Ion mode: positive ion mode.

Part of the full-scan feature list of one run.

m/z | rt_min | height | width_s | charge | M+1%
1064.195 | 4.61 | 5.4e1 | 3 | 1 | 91
1210.268 | 4.61 | 4.7e1 | 3 | 1 | 108
1181.319 | 4.61 | 3.2e1 | 3 | - | -
653.286 | 4.62 | 4.7e1 | 5 | 1 | 46
637.290 | 4.63 | 8.9e1 | 5 | 1 | 44
635.272 | 4.63 | 8.7e1 | 3 | - | -
651.275 | 4.64 | 3.4e1 | 4 | - | -
207.142 | 4.65 | 3.2e1 | 6 | - | -
503.194 | 4.66 | 1.2e2 | 2 | - | -
102.016 | 4.66 | 4.4e1 | 15 | - | -
311.127 | 4.66 | 3.3e1 | 3 | - | -
219.102 | 4.69 | 7.2e1 | 4 | 1 | 25
374.146 | 4.73 | 6.3e1 | 4 | - | -
110.018 | 4.73 | 3.9e1 | 22 | - | -
186.959 | 4.74 | 7.1e1 | 58 | - | -
237.111 | 4.74 | 5.1e1 | 4 | - | -
141.961 | 4.78 | 7.8e1 | 15 | 1 | 10
441.139 | 4.79 | 1.2e2 | 4 | - | -
436.180 | 4.79 | 7.2e1 | 4 | 1 | 37
154.992 | 4.79 | 4.3e1 | 8 | - | -
343.126 | 4.79 | 4.2e1 | 4 | - | -
355.117 | 4.80 | 8.8e1 | 5 | - | -
457.111 | 4.80 | 4.0e1 | 4 | 1 | 38
335.056 | 4.88 | 3.9e1 | 4 | - | -
757.158 | 4.88 | 3.3e1 | 3 | - | -
512.209 | 4.89 | 1.6e2 | 5 | - | -
392.042 | 4.89 | 1.6e2 | 5 | - | -
1414.248 | 4.89 | 1.3e2 | 4 | - | -
426.162 | 4.89 | 8.5e1 | 4 | - | -
739.095 | 4.89 | 7.2e1 | 3 | - | -
601.066 | 4.89 | 6.5e1 | 4 | - | -
229.978 | 4.89 | 6.5e1 | 10 | - | -
663.129 | 4.89 | 5.8e1 | 5 | - | -
700.641 | 4.89 | 5.8e1 | 3 | - | -
803.139 | 4.89 | 5.2e1 | 4 | - | -
1144.225 | 4.89 | 4.6e1 | 3 | - | -
1085.180 | 4.89 | 3.9e1 | 3 | - | -
1075.665 | 4.89 | 3.8e1 | 3 | - | -
1089.166 | 4.89 | 3.6e1 | 5 | - | -
1385.307 | 4.90 | 1.5e2 | 4 | 1 | 82
392.046 | 4.90 | 1.5e2 | 4 | - | -
1059.159 | 4.90 | 1.2e2 | 5 | 1 | 70
513.089 | 4.90 | 1.1e2 | 5 | - | -
1038.278 | 4.90 | 1.0e2 | 4 | - | -
1073.175 | 4.90 | 9.9e1 | 5 | - | -
1413.265 | 4.90 | 7.3e1 | 5 | - | -
1019.231 | 4.90 | 7.0e1 | 4 | - | -
413.015 | 4.90 | 6.9e1 | 5 | - | -
738.103 | 4.90 | 6.8e1 | 4 | - | -
412.015 | 4.90 | 6.8e1 | 4 | - | -
351.018 | 4.90 | 6.3e1 | 6 | - | -
1020.249 | 4.90 | 4.5e1 | 3 | - | -
696.182 | 4.90 | 4.4e1 | 3 | - | -
1401.261 | 4.90 | 3.8e1 | 2 | - | -
251.187 | 4.90 | 3.5e1 | 3 | - | -
383.111 | 4.90 | 1.4e2 | 4 | - | -
987.212 | 4.90 | 1.3e2 | 4 | 1 | 50
503.120 | 4.90 | 9.9e1 | 4 | - | -
531.118 | 4.90 | 8.9e1 | 3 | - | -
619.078 | 4.90 | 8.8e1 | 4 | - | -
665.143 | 4.90 | 8.0e1 | 4 | 1 | 30
147.045 | 4.90 | 7.6e1 | 5 | - | -
589.117 | 4.90 | 5.6e1 | 4 | - | -
326.065 | 4.90 | 5.4e1 | 6 | - | -
1400.233 | 4.90 | 5.0e1 | 4 | - | -
655.216 | 4.90 | 4.9e1 | 3 | - | -
1070.173 | 4.90 | 4.8e1 | 2 | - | -
499.077 | 4.90 | 4.2e1 | 3 | - | -
776.092 | 4.90 | 4.1e1 | 5 | - | -
731.153 | 4.90 | 3.9e1 | 2 | - | -
559.094 | 4.90 | 3.3e1 | 4 | - | -
1058.157 | 4.90 | 3.1e1 | 5 | - | -
513.100 | 4.91 | 1.2e2 | 4 | - | -
179.071 | 4.91 | 7.3e1 | 4 | - | -
396.017 | 4.91 | 3.4e1 | 5 | - | -
1044.210 | 4.91 | 3.1e1 | 3 | - | -
350.009 | 4.92 | 1.3e2 | 6 | - | -
464.215 | 4.92 | 8.0e1 | 4 | - | -
457.121 | 4.92 | 6.9e1 | 5 | - | -
469.182 | 4.92 | 4.4e1 | 4 | - | -
367.020 | 4.92 | 3.9e1 | 4 | - | -
419.156 | 4.92 | 3.3e1 | 3 | - | -
450.200 | 4.93 | 1.4e2 | 3 | - | -
257.103 | 4.93 | 7.5e1 | 4 | - | -
440.014 | 4.93 | 3.4e1 | 6 | - | -
561.160 | 4.96 | 7.5e1 | 5 | - | -
680.158 | 4.96 | 4.1e1 | 4 | - | -
339.072 | 4.97 | 1.4e2 | 9 | - | -
207.419 | 4.97 | 1.0e2 | 3 | - | -
394.001 | 4.97 | 8.6e1 | 3 | - | -
397.008 | 4.97 | 8.0e1 | 4 | - | -
733.086 | 4.97 | 8.0e1 | 5 | - | -
720.117 | 4.97 | 7.3e1 | 3 | - | -
207.480 | 4.97 | 5.0e1 | 3 | - | -
379.043 | 4.98 | 1.7e2 | 5 | - | -
359.121 | 4.98 | 1.5e2 | 4 | - | -
365.046 | 4.98 | 1.3e2 | 10 | - | -
372.131 | 4.98 | 9.7e1 | 4 | - | -
733.095 | 4.98 | 7.3e1 | 8 | - | -
743.080 | 4.98 | 4.4e1 | 3 | - | -
